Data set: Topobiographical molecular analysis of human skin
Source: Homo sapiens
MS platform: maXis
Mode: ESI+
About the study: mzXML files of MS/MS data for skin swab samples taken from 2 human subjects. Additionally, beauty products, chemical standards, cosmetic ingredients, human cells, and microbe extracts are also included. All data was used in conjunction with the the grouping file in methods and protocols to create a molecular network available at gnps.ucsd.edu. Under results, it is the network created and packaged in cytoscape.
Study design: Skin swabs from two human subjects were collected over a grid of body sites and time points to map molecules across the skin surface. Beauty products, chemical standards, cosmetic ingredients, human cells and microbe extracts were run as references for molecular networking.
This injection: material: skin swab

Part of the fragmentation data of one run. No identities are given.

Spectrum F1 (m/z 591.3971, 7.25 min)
[
107.048=4
107.083=3
145.101=3
411.359=100
412.362=42
413.368=8
429.370=11
430.377=6
]

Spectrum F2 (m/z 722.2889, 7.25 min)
[
105.032=61
123.043=34
177.090=88
337.105=98
345.239=39
702.528=27
718.551=49
719.303=100
719.560=29
720.298=70
]

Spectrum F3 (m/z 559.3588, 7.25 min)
[
111.043=23
129.053=30
201.110=28
215.126=23
273.168=34
327.251=35
341.265=100
401.214=28
415.232=38
541.372=47
]

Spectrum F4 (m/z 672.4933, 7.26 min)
[
133.085=22
177.111=14
221.136=9
265.162=8
285.278=12
329.300=15
377.191=9
459.277=11
655.496=100
656.502=38
]

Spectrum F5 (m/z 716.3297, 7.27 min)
[
105.032=26
123.044=7
177.089=100
178.092=6
191.104=7
337.103=25
338.105=9
377.193=71
378.196=19
577.299=14
]

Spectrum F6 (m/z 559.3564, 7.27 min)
[
101.058=30
111.042=28
129.055=32
177.089=28
201.111=31
273.169=70
341.267=100
401.212=51
415.230=24
541.372=46
]

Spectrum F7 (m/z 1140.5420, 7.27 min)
[
111.042=21
177.089=59
201.111=100
202.113=31
255.153=26
377.194=67
401.216=31
402.222=22
581.363=64
582.365=29
]

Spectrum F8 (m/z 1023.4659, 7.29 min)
[
201.109=51
202.114=33
255.155=33
623.304=51
824.408=30
1002.529=35
1018.568=39
1019.559=100
1020.563=49
1021.567=29
]

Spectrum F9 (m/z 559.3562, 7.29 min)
[
129.053=27
201.110=20
215.125=34
255.194=29
273.168=52
327.252=44
341.267=100
401.214=39
415.231=55
541.371=47
]

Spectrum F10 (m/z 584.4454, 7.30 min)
[
133.085=16
177.112=15
265.161=18
285.276=21
329.305=14
371.226=19
567.444=100
568.446=42
581.365=49
582.366=36
]

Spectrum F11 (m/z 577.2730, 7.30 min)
[
105.033=31
111.044=30
177.089=100
273.169=40
327.250=34
341.266=52
415.230=20
541.373=29
559.380=38
560.385=25
]

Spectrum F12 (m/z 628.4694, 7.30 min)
[
177.105=43
182.080=32
183.082=26
245.035=40
281.185=30
286.272=29
379.147=89
611.472=100
612.474=94
613.488=27
]

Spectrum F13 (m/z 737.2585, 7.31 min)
[
143.105=75
177.092=100
193.959=42
225.155=38
248.011=42
250.082=60
251.043=63
594.171=38
595.183=58
735.491=63
]

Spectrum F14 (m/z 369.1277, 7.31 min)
[
105.033=60
123.041=33
177.088=100
203.020=31
227.055=29
239.055=32
275.079=78
277.083=40
308.132=25
367.339=33
]

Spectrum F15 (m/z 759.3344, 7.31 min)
[
105.032=22
111.043=4
177.089=100
178.093=12
377.193=53
378.198=18
505.239=6
577.301=17
578.303=4
579.310=4
]

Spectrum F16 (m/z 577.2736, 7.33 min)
[
111.042=20
177.090=16
201.110=14
273.168=60
341.267=100
342.269=14
401.215=40
402.218=16
541.372=34
559.380=25
]

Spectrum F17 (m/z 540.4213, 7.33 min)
[
133.083=14
177.110=9
221.133=5
285.277=10
327.199=18
329.303=6
479.390=3
523.419=100
524.421=27
525.423=7
]

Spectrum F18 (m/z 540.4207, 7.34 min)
[
133.085=11
177.111=13
221.138=8
283.174=6
285.276=13
286.280=5
327.197=21
329.303=14
523.418=100
524.420=34
]

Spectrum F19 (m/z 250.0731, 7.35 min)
[
109.098=38
152.058=47
168.051=27
175.012=38
203.079=35
231.208=64
232.074=100
233.034=30
234.035=27
248.170=26
]

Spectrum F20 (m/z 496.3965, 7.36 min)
[
133.084=14
177.110=14
221.137=5
283.173=20
285.276=13
329.303=7
479.392=100
480.395=27
481.399=7
]

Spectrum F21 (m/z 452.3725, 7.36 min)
[
133.084=11
177.109=8
239.146=29
251.042=4
285.275=8
329.303=4
413.183=8
435.366=100
436.368=23
437.369=5
]

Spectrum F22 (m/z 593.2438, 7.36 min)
[
105.031=55
129.056=43
177.087=100
185.008=42
251.045=38
269.180=38
292.172=40
339.264=43
397.178=55
591.389=42
]

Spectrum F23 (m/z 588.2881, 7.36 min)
[
105.031=30
123.044=9
177.089=100
178.091=14
251.049=8
359.186=6
377.194=27
378.196=16
449.250=13
571.283=10
]

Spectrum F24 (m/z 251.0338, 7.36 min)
[
95.083=24
151.059=18
152.060=100
153.067=86
161.131=26
168.056=15
175.014=17
231.210=48
233.034=37
249.221=22
]

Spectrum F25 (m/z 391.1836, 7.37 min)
[
133.085=3
152.060=5
153.068=6
195.121=7
215.024=3
233.031=6
251.045=100
252.047=18
269.055=6
375.204=14
]

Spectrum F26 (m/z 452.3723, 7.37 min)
[
133.085=25
177.110=5
239.147=31
251.046=10
273.025=9
285.276=6
413.182=16
435.366=100
436.369=27
437.374=6
]

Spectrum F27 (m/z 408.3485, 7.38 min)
[
133.085=8
152.060=6
177.110=5
195.121=24
233.032=4
251.046=100
252.048=13
285.275=4
391.340=57
392.343=18
]

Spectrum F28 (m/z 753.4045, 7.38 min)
[
111.042=6
163.073=13
251.045=21
343.153=6
347.312=29
348.314=6
364.340=8
365.134=100
366.136=22
641.312=8
]

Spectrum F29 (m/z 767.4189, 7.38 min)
[
177.090=11
251.045=100
252.048=22
369.294=21
375.204=25
376.211=11
377.187=16
413.184=22
441.208=22
764.511=10
]

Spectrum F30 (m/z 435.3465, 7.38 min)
[
133.083=20
152.060=16
177.088=33
251.046=100
252.048=18
259.240=20
295.168=23
375.208=21
376.213=20
391.342=17
]

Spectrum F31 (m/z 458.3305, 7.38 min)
[
241.159=72
292.043=65
305.253=65
307.261=80
311.254=100
385.139=80
413.177=83
415.190=93
423.311=89
456.427=67
]

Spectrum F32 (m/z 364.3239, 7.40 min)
[
127.146=8
133.084=24
151.095=100
152.098=9
155.055=4
163.074=4
285.273=9
347.314=78
348.318=16
349.309=4
]

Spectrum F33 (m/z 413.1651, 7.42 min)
[
251.043=3
252.050=4
253.055=10
273.027=100
274.031=19
275.033=4
291.039=7
]

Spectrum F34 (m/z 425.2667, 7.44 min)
[
115.053=39
167.030=38
179.061=38
187.145=38
265.255=44
335.150=38
387.331=38
405.351=39
423.269=100
423.304=38
]

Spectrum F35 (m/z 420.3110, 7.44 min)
[
115.076=16
171.137=100
172.140=21
187.074=9
195.119=8
228.130=11
251.043=27
261.178=9
293.223=10
417.178=8
]

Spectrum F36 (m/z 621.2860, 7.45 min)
[
105.032=57
111.042=22
177.087=76
178.090=27
233.078=48
377.198=24
378.198=29
399.173=28
417.185=100
418.185=25
]

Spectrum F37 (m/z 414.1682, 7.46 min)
[
171.063=4
227.127=6
273.027=100
274.029=14
291.037=4
]

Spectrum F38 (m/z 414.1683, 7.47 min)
[
171.064=4
177.095=5
227.127=7
273.027=100
274.031=19
291.037=6
]

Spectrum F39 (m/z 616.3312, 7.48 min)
[
105.032=21
123.042=5
177.089=26
265.080=6
377.194=100
378.196=18
405.239=5
477.302=6
599.335=14
600.336=11
]

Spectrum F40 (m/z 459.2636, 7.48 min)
[
145.120=36
153.074=4
175.015=10
201.030=4
263.062=9
273.099=7
319.129=100
320.129=21
415.190=7
457.354=7
]

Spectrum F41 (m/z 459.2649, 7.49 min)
[
145.120=29
175.012=24
245.056=4
251.045=7
263.069=11
319.128=100
320.134=13
321.136=6
415.190=8
457.292=4
]

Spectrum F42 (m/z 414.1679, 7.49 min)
[
177.091=6
253.051=4
273.026=100
274.030=18
275.029=3
291.035=10
394.408=6
395.412=5
]

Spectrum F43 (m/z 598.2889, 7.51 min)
[
105.032=13
111.041=12
177.089=73
201.110=17
273.167=13
328.186=10
377.194=100
378.197=26
595.380=81
596.385=49
]

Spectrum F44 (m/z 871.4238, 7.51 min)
[
185.113=12
196.997=3
341.111=46
342.114=5
459.287=3
460.288=4
481.267=100
482.270=26
483.273=6
]

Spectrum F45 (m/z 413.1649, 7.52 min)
[
251.045=3
252.051=8
253.051=7
273.027=100
274.031=11
394.402=6
]

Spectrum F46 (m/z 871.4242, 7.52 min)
[
185.113=12
341.111=33
342.114=8
481.268=100
482.271=22
483.274=4
]

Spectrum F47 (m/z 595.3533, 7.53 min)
[
105.032=32
111.044=8
112.049=8
137.033=9
177.089=18
201.111=8
251.051=7
265.086=10
377.193=100
469.237=8
]

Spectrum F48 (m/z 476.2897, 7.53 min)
[
145.120=29
146.126=5
175.014=13
263.068=4
264.065=3
319.127=61
320.131=8
459.284=100
460.288=26
461.290=5
]

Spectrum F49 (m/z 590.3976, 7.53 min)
[
111.042=39
129.053=42
215.126=33
273.167=36
301.198=32
341.265=83
355.282=49
429.248=56
555.388=100
573.399=88
]

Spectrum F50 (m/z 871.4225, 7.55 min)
[
185.113=7
186.118=4
196.998=5
341.112=41
342.114=6
459.283=4
460.288=4
481.267=100
482.271=26
483.275=4
]

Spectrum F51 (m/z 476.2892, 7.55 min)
[
145.121=39
146.124=4
175.014=23
201.030=6
263.068=6
319.129=71
320.132=9
459.286=100
460.287=34
461.293=5
]

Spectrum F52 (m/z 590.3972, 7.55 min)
[
101.059=27
111.044=33
215.126=44
301.200=29
341.267=87
429.246=85
555.388=100
556.391=34
573.399=91
574.401=33
]

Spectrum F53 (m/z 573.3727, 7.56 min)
[
101.059=20
185.115=22
215.127=19
255.193=28
301.197=34
341.265=100
342.271=30
429.246=58
496.420=31
555.391=33
]

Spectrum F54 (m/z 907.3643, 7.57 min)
[
105.031=81
111.046=37
163.073=100
177.089=99
178.094=42
201.111=46
251.045=42
545.233=71
546.248=56
903.447=71
]

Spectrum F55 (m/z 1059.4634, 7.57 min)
[
177.090=100
255.159=57
315.176=48
423.198=61
477.234=49
537.269=51
545.230=55
595.387=58
1055.550=70
1056.557=56
]

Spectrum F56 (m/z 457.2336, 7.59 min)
[
145.120=15
175.011=17
177.090=14
178.089=14
273.032=16
319.127=43
320.129=18
413.183=100
414.185=61
415.290=16
]

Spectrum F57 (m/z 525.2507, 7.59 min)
[
105.031=17
107.047=28
135.079=67
145.121=19
177.088=16
199.164=26
383.257=16
385.119=100
386.118=35
387.216=18
]

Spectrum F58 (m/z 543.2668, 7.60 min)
[
107.082=21
135.120=28
145.167=31
177.149=29
199.231=28
385.241=77
386.242=29
525.441=21
527.537=100
528.539=49
]

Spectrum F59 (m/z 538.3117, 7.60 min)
[
105.065=24
177.146=83
178.149=10
199.231=100
200.234=17
201.249=3
377.316=19
378.313=5
385.240=6
399.398=9
]

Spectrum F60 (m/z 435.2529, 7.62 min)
[
105.098=23
123.117=4
129.135=12
137.086=5
149.153=4
177.203=100
178.207=18
251.203=16
252.211=5
295.355=4
]
